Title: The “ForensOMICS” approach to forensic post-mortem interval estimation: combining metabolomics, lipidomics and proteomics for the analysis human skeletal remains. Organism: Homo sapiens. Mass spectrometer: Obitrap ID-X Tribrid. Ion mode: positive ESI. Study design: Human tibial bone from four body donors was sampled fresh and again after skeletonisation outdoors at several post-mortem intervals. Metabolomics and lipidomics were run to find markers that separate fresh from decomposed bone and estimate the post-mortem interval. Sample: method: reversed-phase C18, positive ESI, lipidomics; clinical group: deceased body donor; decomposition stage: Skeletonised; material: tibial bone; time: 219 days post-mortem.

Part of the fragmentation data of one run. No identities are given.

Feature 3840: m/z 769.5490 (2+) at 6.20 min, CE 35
abundant at m/z 133.0860,173.4552,173.4655,177.1124.
less abundant at m/z 199.1257,221.1388,283.1764,341.3431,385.3690,441.2698,761.5372,769.5494,960.5937,1257.9169.

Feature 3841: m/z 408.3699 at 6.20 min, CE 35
abundant at m/z 80.9480,89.0598,133.0858,195.1232,196.1266.
less abundant at m/z 122.8484,129.0747,273.2650,309.9263,400.9503.

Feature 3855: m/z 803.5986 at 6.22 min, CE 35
abundant at m/z 93.9247,104.9533,105.9283,128.8565,131.1080,209.2237,277.1260,396.9435,515.9070,628.5869,718.2674.

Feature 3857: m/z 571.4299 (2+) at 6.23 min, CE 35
abundant at m/z 133.0860,173.4547,173.4641,555.4365.
less abundant at m/z 134.0894,145.0763,165.0914,177.1123,180.0053,191.2118,233.5910,373.2360,434.6486,573.3665.

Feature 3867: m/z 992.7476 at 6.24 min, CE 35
abundant at m/z 100.1122,102.8772,106.0205,130.1232,157.8298,208.0898,232.7890,324.7706,484.3115,840.8638,899.5369.

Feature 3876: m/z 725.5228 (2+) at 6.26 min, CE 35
abundant at m/z 133.0861,173.4616,177.1124.
less abundant at m/z 155.0995,199.1257,221.1387,309.1913,385.3683,725.5262,828.5219,1092.6791,1124.8146.
low abundance at m/z 229.6514,916.5681.

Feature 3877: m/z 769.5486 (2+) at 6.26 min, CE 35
abundant at m/z 133.0860,173.4600,177.1123.
less abundant at m/z 199.1257,221.1386,309.1906,341.3420,353.2175,385.3693,761.5364,769.5486,1257.9171,1300.9357.
low abundance at m/z 762.1718.

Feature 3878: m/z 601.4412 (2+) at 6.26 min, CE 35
abundant at m/z 133.0860,173.4566,177.1122.
less abundant at m/z 117.0912,134.0896,173.4661,221.1389,283.1755,313.3117,417.2605,585.4500,679.4152,921.6962,965.7191.

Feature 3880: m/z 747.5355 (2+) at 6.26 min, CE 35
abundant at m/z 133.0861,147.3527,147.3633,173.4616.
less abundant at m/z 134.0891,147.3334,147.3425,147.3735,147.3828,177.1127,221.1386,731.5454,749.0414,1489.4290.

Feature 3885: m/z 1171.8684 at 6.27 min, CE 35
abundant at m/z 643.3840,661.3931,675.4075.
less abundant at m/z 158.9331,179.1500,203.8841,275.1421,415.2704,437.9652,592.3688,657.4014,965.5252,1108.8027,1126.8093.

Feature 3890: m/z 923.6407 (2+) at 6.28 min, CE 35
abundant at m/z 173.4614,285.0101,299.0624,355.0710,359.0300,371.1024,429.0900.
less abundant at m/z 223.0642,225.0432,268.9790,306.0631,426.2029,445.1215,782.4393.

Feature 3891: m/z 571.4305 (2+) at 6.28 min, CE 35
abundant at m/z 133.0861,173.4561,173.4657.
less abundant at m/z 177.1126,207.6648,221.1388,316.5968,355.6097,372.2334,384.3295,555.4379,573.3635,573.4680,578.2350.

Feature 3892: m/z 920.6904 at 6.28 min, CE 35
abundant at m/z 119.9297,133.0859,137.8314,190.1736,196.9003,335.9847,361.4435,410.2677,507.0198,527.3075.
less abundant at m/z 99.0850.

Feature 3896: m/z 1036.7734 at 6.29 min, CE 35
abundant at m/z 164.0415,238.7795,440.1344,664.4044,693.9565,955.3687.

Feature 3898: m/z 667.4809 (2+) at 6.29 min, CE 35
abundant at m/z 133.0860,147.3530,173.4604.
less abundant at m/z 147.3438,147.3634,147.3736,177.1123,207.1722,221.6403,365.3170,560.5188,669.4182,669.5722,1252.3658.

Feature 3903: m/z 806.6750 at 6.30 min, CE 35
abundant at m/z 231.1709,503.4591,531.4536,648.5330,761.6168.
less abundant at m/z 185.1653,199.1810,213.1602,344.2557,549.4639,630.5219,662.5486,733.6222.
low abundance at m/z 413.2776.

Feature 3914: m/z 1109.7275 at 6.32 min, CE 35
abundant at m/z 120.0809,596.3091,1109.7253.
less abundant at m/z 318.1448,431.2317,578.2977.
low abundance at m/z 207.1133,403.2354,462.1472,561.7628,601.3701,611.1481,948.0511,962.6575.

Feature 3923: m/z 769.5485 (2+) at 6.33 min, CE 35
abundant at m/z 133.0860,173.4579,177.1125.
less abundant at m/z 173.4672,177.9172,199.1250,221.1386,243.1515,258.6841,343.4107,385.3669,398.5495,725.5841,769.5457.

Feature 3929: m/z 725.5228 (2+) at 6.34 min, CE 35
abundant at m/z 133.0860,173.4562,173.4657,177.1125.
less abundant at m/z 199.1254,221.1389,327.2015,341.3425,353.2178,385.3690,725.5222,811.4885,1125.8259,1168.8654.

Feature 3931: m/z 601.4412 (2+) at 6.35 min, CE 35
abundant at m/z 133.0860,173.4577.
less abundant at m/z 173.4671,177.1127,178.1158,221.1388,243.1526,310.1948,417.2654,751.4647.
low abundance at m/z 134.0900,348.4530,541.2634,1007.5019.

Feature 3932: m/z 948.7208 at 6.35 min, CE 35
abundant at m/z 133.0862,169.8375,186.1297,263.1315,461.9600,572.4018,595.4068,721.1596,804.8377,805.3297,912.4036.
less abundant at m/z 97.9902.

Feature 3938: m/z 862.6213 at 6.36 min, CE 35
abundant at m/z 264.2692,520.5104.
less abundant at m/z 252.2688,282.2796,502.5019,844.6171.
low abundance at m/z 119.1623,133.0858,197.8530,281.2950,477.2410,492.9623,688.9481,848.8998.

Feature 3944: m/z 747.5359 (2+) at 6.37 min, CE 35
abundant at m/z 133.0860,173.4580.
less abundant at m/z 173.4673,177.1124,221.1386.
low abundance at m/z 134.0892,221.6403,283.1754,479.5560,550.1186,593.3156,731.5389,749.0364,1384.2271.

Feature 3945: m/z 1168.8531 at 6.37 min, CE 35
abundant at m/z 133.0862,159.8606,182.9525,247.7914,288.1021,312.9294,445.7335,452.7653,481.9962,539.2536,587.8156,791.6422.

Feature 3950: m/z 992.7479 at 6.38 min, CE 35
abundant at m/z 133.0859,227.1456,315.3094,590.3117,696.9841,703.1556,909.3410,930.7309,954.7976,956.2728,976.7329.
less abundant at m/z 150.8995.

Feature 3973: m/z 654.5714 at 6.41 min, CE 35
abundant at m/z 81.0700,87.0444,89.0598,115.9744,133.0858,193.1898,209.7879,311.2949,353.2693,520.3325,591.4998.
less abundant at m/z 141.0324,262.0534.

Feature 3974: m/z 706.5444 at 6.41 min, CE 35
abundant at m/z 184.0751,185.0785.
less abundant at m/z 86.0971,186.0796.
low abundance at m/z 87.1003,125.0009,164.0946,187.0820.

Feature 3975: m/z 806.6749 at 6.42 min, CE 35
abundant at m/z 231.1709,504.4632,532.4568,649.5358,762.6212.
less abundant at m/z 87.0999,232.1741,344.2557,503.4594,531.4518,550.4672,631.5272,663.5521,734.6243.

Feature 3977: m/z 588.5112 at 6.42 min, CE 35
abundant at m/z 588.5107.
low abundance at m/z 89.0598,96.0159,119.1041,144.1754,156.1109,195.9353,252.7245,335.2913,337.0179,426.4197,447.8363,456.8220,570.4979.

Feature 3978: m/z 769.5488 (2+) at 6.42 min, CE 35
abundant at m/z 133.0860,173.4553,173.4651,177.1124,184.0736,195.0033,771.5141.
less abundant at m/z 134.0894,341.3406,761.2533,761.3519,771.0557,791.5677,1346.6620.

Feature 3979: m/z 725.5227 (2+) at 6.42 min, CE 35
abundant at m/z 173.4581,543.4954,667.4885.
less abundant at m/z 133.0860,146.9819,177.1125,542.4918,544.4969,727.5612.
low abundance at m/z 173.4675,341.3420,666.4823,668.4911,727.0276.

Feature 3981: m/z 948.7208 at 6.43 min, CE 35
abundant at m/z 133.0860,160.0117,220.9538,257.9832,298.0958,322.3498,324.9553,503.8356,533.7421,538.8954,594.9857,611.8788.

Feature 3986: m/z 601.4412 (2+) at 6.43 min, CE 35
abundant at m/z 133.0861,173.4567,173.4663,177.1125.
less abundant at m/z 131.0705,134.0896,175.0971,221.1389,283.1763,313.3113,416.2566,417.2613,593.9276,1009.7501.

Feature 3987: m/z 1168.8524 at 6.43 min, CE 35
abundant at m/z 117.0913,133.0860,153.0049,424.0571,425.3156,472.7241,1038.0544.

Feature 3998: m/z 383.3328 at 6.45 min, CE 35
abundant at m/z 147.9891,161.8617,166.9669,180.8547,233.2271,248.1037,351.1472,359.1223,374.2412,383.3339.

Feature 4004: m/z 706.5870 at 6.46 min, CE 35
abundant at m/z 184.0751,185.0785.
less abundant at m/z 86.0971,125.0009,164.0945,186.0795.
low abundance at m/z 95.0863,127.0054,165.0977,263.7941,398.4335,488.8961,502.1775,637.7737.

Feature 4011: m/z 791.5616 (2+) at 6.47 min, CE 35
abundant at m/z 245.1866,604.5398,663.5520,776.6357.
less abundant at m/z 184.0738,246.1900,503.4594,504.4624,531.4532,532.4570,603.5361,725.5585,748.6407,793.5872.

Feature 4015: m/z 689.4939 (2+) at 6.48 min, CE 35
abundant at m/z 549.4885.
less abundant at m/z 133.0859,173.4563,575.5043.
low abundance at m/z 173.4659,177.1123,178.1155,221.1390,313.3112.

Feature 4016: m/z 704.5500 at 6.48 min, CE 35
abundant at m/z 184.0750.
less abundant at m/z 86.0970,185.0783.
low abundance at m/z 89.0604,125.0008,133.0870,164.0945.

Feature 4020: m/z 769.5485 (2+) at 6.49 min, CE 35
abundant at m/z 133.0859,173.4559,173.4655,177.1121.
less abundant at m/z 131.0703,199.1260,221.1387,309.1922,341.3424,397.2412,580.5329,769.5464,899.5315,1256.9062.

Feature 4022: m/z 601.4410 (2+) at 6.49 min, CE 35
abundant at m/z 133.0861,173.4630,177.1125.
less abundant at m/z 117.0910,134.0896,173.4540,178.1158,221.1389,222.1431,259.3344,416.2632,521.1810,970.9164,972.1384.

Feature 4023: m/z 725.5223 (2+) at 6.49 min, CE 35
abundant at m/z 133.0860,173.4567,173.4661,177.1122,543.4943,667.4877.
less abundant at m/z 221.1385,222.1405,624.3909,625.3913,668.4949,703.4339,727.0269,918.5730.

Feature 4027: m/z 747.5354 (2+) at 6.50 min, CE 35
abundant at m/z 173.4613.
less abundant at m/z 133.0860,177.1120,265.1655,388.5444,577.5209,644.5580,661.0186.
low abundance at m/z 163.3887,286.8903,453.7701,517.5232,572.5289,575.4527.

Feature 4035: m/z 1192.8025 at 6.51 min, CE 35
abundant at m/z 259.1697.
less abundant at m/z 203.1070.
low abundance at m/z 188.0833.

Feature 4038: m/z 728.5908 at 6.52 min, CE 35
abundant at m/z 184.0751.
less abundant at m/z 86.0971.
low abundance at m/z 89.0605,125.0010,133.0871,138.0428,309.1928,599.5009.

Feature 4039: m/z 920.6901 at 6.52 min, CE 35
abundant at m/z 114.9278,119.1587,133.0862,177.1127,182.9966,193.0471,194.2031,196.8440,587.6896.

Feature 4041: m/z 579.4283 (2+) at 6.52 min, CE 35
abundant at m/z 133.0860,173.4571,177.1124,221.1387.
less abundant at m/z 147.3354,147.3458,147.3546,147.3650,173.4663,199.1248,243.1523,450.2764,562.3737,740.4669.

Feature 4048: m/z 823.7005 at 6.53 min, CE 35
abundant at m/z 245.1866,246.1897,247.1920,532.4562,533.4616,534.4637,665.5582,750.6495,778.6415.
less abundant at m/z 249.1255,475.7122,490.2632,505.4662,645.4673.

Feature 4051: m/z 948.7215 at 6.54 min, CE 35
abundant at m/z 133.0861,177.1119,284.0596,888.8997,932.6959.
less abundant at m/z 113.8958,121.0256,130.1123,153.9194,185.1612,500.4063,515.4158.

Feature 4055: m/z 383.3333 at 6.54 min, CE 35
abundant at m/z 81.0701,90.9659,121.8323,157.9912,202.2303,310.6776,383.3336.

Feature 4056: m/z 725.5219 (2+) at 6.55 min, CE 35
abundant at m/z 133.0860,173.4632,177.1125,221.1387,456.2032,568.3281,624.3911.
less abundant at m/z 149.0963,455.1996,511.2618,512.2656,625.3948,680.4534,725.5213.

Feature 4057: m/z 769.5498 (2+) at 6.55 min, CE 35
abundant at m/z 133.0861,177.1124.
less abundant at m/z 173.4553,173.4651,199.1258,221.1388,229.6520,265.1652,341.3426,353.2182,488.4114,761.5371,769.5511.
low abundance at m/z 175.0965.

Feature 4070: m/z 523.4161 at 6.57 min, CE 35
abundant at m/z 523.4169.
less abundant at m/z 71.0856,73.0286,77.9751,83.0856,85.1014,89.0601,97.1012,111.1171,133.0862,243.1018,309.9163,512.1649.

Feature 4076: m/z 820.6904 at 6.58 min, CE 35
abundant at m/z 245.1864,503.4588,531.4530,662.5482,775.6318.
less abundant at m/z 199.1807,227.1757,358.2713,549.4638,644.5370,747.6372.
low abundance at m/z 427.2929,548.4790,616.5425.

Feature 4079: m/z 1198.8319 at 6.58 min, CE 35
abundant at m/z 163.1121,219.1748,220.1782,564.2328,565.2361,566.2386,621.2993,622.3000,678.3630,731.3000,732.3024,733.4227,734.4266,735.4308.

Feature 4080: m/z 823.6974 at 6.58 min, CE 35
abundant at m/z 245.1862,246.1896,431.1389,487.1368,505.4649,599.2646,665.5528,711.3958,778.6426.
less abundant at m/z 122.9279,210.7946,305.8401,335.2409,435.1840.

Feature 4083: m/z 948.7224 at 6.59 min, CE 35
abundant at m/z 133.0860,177.1121,932.6949.
less abundant at m/z 119.0738,215.1485,234.9272,246.2430,388.7468,419.6518,435.7049,778.6019.

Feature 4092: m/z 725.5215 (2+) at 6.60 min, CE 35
abundant at m/z 133.0861,173.4618,177.1126,624.3906.
less abundant at m/z 149.0964,221.1390,229.6527,265.1654,341.3424,512.2643,568.3278,680.4537,717.5115,725.5203.

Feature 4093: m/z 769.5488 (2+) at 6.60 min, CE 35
abundant at m/z 133.0860,173.4566,173.4661,177.1124.
less abundant at m/z 221.1390,283.1762,341.3434,353.2179,373.9365,488.4107,752.1263,769.5516,809.8748,1213.8749.

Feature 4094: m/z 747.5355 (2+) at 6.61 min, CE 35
abundant at m/z 173.4583.
less abundant at m/z 133.0859,177.1125,221.1385,236.1494,486.3832,498.3796.
low abundance at m/z 178.2617,253.8757,306.3412,321.5424,812.5042,970.6547,1038.9805.

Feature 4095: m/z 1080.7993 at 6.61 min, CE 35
abundant at m/z 133.0861,254.9343,284.7170,327.0887,424.3090,480.1509,876.1780,912.7977.
less abundant at m/z 107.1130,108.1404,111.0241,282.1502.

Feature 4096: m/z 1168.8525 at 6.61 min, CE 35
abundant at m/z 126.8916,132.1017,133.0860,177.1121,192.8335,251.0640,309.9785,442.4460,1152.8296.
less abundant at m/z 128.9810,136.9030,139.1260.

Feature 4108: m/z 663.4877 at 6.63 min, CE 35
abundant at m/z 137.0462.
less abundant at m/z 327.0799,383.1440,439.2065,495.2694,551.3328,607.3953.
low abundance at m/z 95.0858,129.0548,163.1484,232.8277,315.2111,439.2358,509.4373.

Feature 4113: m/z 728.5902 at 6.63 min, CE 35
abundant at m/z 184.0751.
low abundance at m/z 86.0971,89.0604,125.0010,133.0869.

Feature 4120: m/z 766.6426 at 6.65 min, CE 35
abundant at m/z 86.0964,245.1862,505.4420,577.5211,636.5317.
less abundant at m/z 102.1185,148.9873,227.2007,314.1511,314.3640,336.6553.

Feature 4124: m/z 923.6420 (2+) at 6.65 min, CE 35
abundant at m/z 173.4585.
less abundant at m/z 167.0549,177.1123,228.8462,371.8169,466.8692,486.9661,1069.5822.

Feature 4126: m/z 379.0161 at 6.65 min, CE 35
abundant at m/z 71.0857,89.0600,133.0859,151.0970,219.9559,236.8788,276.2752,278.9253,327.7184,337.9771,356.0844.
less abundant at m/z 78.0244,151.1125.

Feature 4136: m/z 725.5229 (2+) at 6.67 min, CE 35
abundant at m/z 133.0861,173.4559,173.4655,177.1125,221.1385.
less abundant at m/z 265.1652,309.1895,341.3427,385.3700,717.0070,725.5224,872.5385,1004.6269,1213.8895.

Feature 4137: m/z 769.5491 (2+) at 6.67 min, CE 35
abundant at m/z 133.0860,173.4637.
less abundant at m/z 173.4544,177.1124,221.1396,341.3419,385.3704,488.4136,761.0349,769.5460,1248.0983,1328.6019,1355.4283,1476.9771.

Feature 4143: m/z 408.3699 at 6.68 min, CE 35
abundant at m/z 80.9480,89.0598,90.0635,122.0925,133.0858,163.0963,195.1228,196.1266.
less abundant at m/z 150.0639,183.0483,341.1409.

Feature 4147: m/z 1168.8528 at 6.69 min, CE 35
abundant at m/z 133.0861,166.1305,185.1437,217.1268,269.0642,332.7387,579.9169,702.1324.
less abundant at m/z 121.1649.

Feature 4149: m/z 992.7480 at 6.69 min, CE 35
abundant at m/z 133.0860,177.1120,976.7170.
less abundant at m/z 206.1590,281.2267,330.8390,341.3438,354.2208,512.2302,528.9453,559.6501,664.4209,779.9702,787.4330.

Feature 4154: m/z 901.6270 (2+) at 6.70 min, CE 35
abundant at m/z 173.4547,173.4643.
less abundant at m/z 153.3321,177.1121,212.3542,234.1585,242.3798,242.9600,256.5038,257.4637,284.0973,978.5081,1576.2085,1652.3146.

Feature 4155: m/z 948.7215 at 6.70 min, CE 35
abundant at m/z 133.0860,177.1123,187.9344,221.1384,245.9562,269.2057,364.1728,378.6877,430.4703,561.6681,594.1574,722.8861,932.7017.
less abundant at m/z 259.8083.

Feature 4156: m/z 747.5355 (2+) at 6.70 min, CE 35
abundant at m/z 133.0860,173.4631,177.1124.
less abundant at m/z 147.3459,147.3557,147.3656,147.3758,221.1388,341.3427,342.3458,731.5437,740.0266,749.0375,749.5364.

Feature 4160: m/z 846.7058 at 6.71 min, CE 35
abundant at m/z 245.1865,529.4745,557.4673,688.5632.
less abundant at m/z 160.9867,202.1701,215.1892,227.1752,231.8889,253.2995,283.2635,412.9863,575.4797,801.6495.

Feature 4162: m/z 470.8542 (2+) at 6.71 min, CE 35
abundant at m/z 133.0860,147.3533,147.3632,173.4591.
less abundant at m/z 147.3435,147.3737,147.3832,177.1127,221.1388,285.1814,337.2164,453.3707,503.3073,931.6713.

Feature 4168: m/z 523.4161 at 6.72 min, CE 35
abundant at m/z 523.4167.
less abundant at m/z 71.0855,83.0856,89.0598,97.1013,111.1169,125.1328,133.0862,184.0609,257.1187,311.2632,312.1664,312.3002,435.7301.

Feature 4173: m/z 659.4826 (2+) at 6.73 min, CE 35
abundant at m/z 173.4579,502.4999,520.5103.
less abundant at m/z 133.0862,208.2065,336.3269,643.5192,661.5905,661.6460.
low abundance at m/z 306.6341,336.7671,829.9609,862.8947,1140.2142.

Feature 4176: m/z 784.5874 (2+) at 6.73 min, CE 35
abundant at m/z 184.0738,784.5873.
less abundant at m/z 173.4614.

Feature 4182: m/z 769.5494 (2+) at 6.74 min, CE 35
abundant at m/z 133.0861,173.4586,177.1124.
less abundant at m/z 199.1259,221.1389,265.1652,283.1763,341.3424,353.2167,385.3698,761.5373,769.5536,916.5698.
low abundance at m/z 1124.8232.

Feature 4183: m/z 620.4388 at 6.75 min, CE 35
abundant at m/z 620.4431.
less abundant at m/z 89.0598,133.0862,177.1129,227.2008,233.1903,277.2171,603.4117.
low abundance at m/z 121.0650,165.0915,199.8692,206.0462,321.2448,331.1111.

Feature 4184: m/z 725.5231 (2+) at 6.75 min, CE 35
abundant at m/z 133.0861,173.4593.
less abundant at m/z 134.0897,177.1124,221.1388,718.0132,727.0278,976.9874,1021.2666,1126.8212,1258.9166.
low abundance at m/z 175.0974,197.4001,398.4667.

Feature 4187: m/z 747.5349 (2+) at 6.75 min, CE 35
abundant at m/z 133.0861,173.4610,177.1125.
less abundant at m/z 134.0896,184.0738,221.1387,236.1500,277.1205,293.1477,443.6117,731.5434,749.0410,749.5164,749.6204.

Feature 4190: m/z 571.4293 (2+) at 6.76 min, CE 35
abundant at m/z 133.0861,173.4587.
less abundant at m/z 134.0895,177.1125,207.6268,221.1389,367.3389,371.2292,372.2325,373.2356,382.5436,555.4396,573.3645,1056.3497.

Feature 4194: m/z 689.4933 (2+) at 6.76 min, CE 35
abundant at m/z 549.4888.
low abundance at m/z 133.0860,173.4613,177.1124,575.5049.

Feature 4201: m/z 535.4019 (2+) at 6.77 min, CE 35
abundant at m/z 133.0861,173.4593,177.1123.
less abundant at m/z 134.0891,165.0915,221.1389,264.2690,393.5135,427.3589,448.4696,518.4947,565.3608,636.3812,1048.4482.

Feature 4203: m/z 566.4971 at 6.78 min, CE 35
abundant at m/z 89.0597,92.9233,130.9408,311.2961,404.1813,431.0855.

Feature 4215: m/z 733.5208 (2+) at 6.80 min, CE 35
abundant at m/z 133.0861,147.3583,147.3688,173.4562,173.4656,177.1127,735.4753.
less abundant at m/z 134.0896,147.3397,549.3377,549.4885,944.1223,1282.3440,1424.3995.

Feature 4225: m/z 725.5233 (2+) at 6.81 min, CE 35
abundant at m/z 133.0860,173.4596.
less abundant at m/z 134.0896,177.1124,199.1256,221.1391,341.3431,544.5066,668.5001,727.5742.
low abundance at m/z 264.2688,303.9363,385.3685,708.6445.

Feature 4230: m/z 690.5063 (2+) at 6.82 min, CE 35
abundant at m/z 549.4888.
low abundance at m/z 133.0860,173.4602,177.1124,237.2219,690.5147.
